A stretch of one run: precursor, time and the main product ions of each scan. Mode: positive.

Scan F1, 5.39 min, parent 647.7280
89.0298/55,133.0613/63,144.0538/51,166.0685/26,177.0917/42,188.0832/17,603.3689/25,603.6995/26,618.0416/60,618.3748/56,618.7082/25,632.7208/19,645.3825/26,647.7270/999

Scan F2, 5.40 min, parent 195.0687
83.0291/89,98.0306/36,109.0124/58,110.0435/279,123.0171/162,138.0417/999,139.0438/47,195.0685/299

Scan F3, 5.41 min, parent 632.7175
89.0291/44,133.0611/62,144.0523/40,166.0677/26,177.0915/48,188.0825/23,588.6902/30,589.0311/20,603.3661/69,603.7023/77,604.0348/46,629.4098/29,630.7082/24,632.7172/999

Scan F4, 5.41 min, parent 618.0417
133.0610/95,144.0545/50,166.0677/41,393.9645/74,413.9686/57,415.9673/60,455.9836/96,475.9906/75,477.9854/217,540.0048/661,558.0135/161,588.6909/50,589.0261/49,618.0413/999

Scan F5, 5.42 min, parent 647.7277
89.0299/47,133.0615/70,144.0531/43,166.0686/39,177.0914/52,188.0831/24,603.3669/44,603.6904/21,618.0397/78,618.3759/55,618.7061/44,645.3643/29,645.8672/18,647.7277/999

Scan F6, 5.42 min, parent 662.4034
89.0286/48,133.0611/70,144.0534/41,166.0687/47,177.0921/40,618.0443/57,618.3726/35,632.7158/58,633.0507/66,633.3865/41,659.4319/88,660.3892/60,660.4340/38,662.4029/999

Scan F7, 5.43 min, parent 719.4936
677.0775/5,677.4436/8,716.4504/10,716.9641/6,717.4525/8,717.9532/7,719.4937/999

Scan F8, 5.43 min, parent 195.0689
83.0285/66,109.0129/38,110.0438/233,123.0170/155,138.0419/999,139.0435/40,195.0691/209

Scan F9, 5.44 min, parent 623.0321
331.9439/129,351.9507/77,393.9636/241,413.9695/152,415.9666/138,455.9833/212,457.9784/74,475.9893/228,477.9850/391,540.0034/999,541.0067/82,558.0143/325,620.3923/76,623.0316/722

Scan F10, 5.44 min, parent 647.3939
89.0291/62,133.0607/54,144.0538/32,166.0679/36,177.0929/41,188.0842/35,333.1769/20,603.3676/41,603.6992/49,618.0445/53,618.3728/70,618.7064/32,645.3781/41,647.3914/999

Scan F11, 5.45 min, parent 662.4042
133.0604/83,166.0697/53,618.0351/58,618.3770/59,632.7202/78,633.0546/88,633.3845/58,659.4311/86,659.8939/147,660.1440/178,660.3906/257,660.6461/61,660.8903/100,662.4032/999

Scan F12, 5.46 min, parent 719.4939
677.4473/6,717.4517/20,717.9549/16,719.4933/999

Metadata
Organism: Paenibacillus
MS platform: impact HD
Preparation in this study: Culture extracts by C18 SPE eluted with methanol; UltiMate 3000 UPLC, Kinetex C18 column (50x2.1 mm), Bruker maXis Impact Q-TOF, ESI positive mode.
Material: bacterial culture extract
Medium: Nutrient Broth
Time: 48 h
Dataset: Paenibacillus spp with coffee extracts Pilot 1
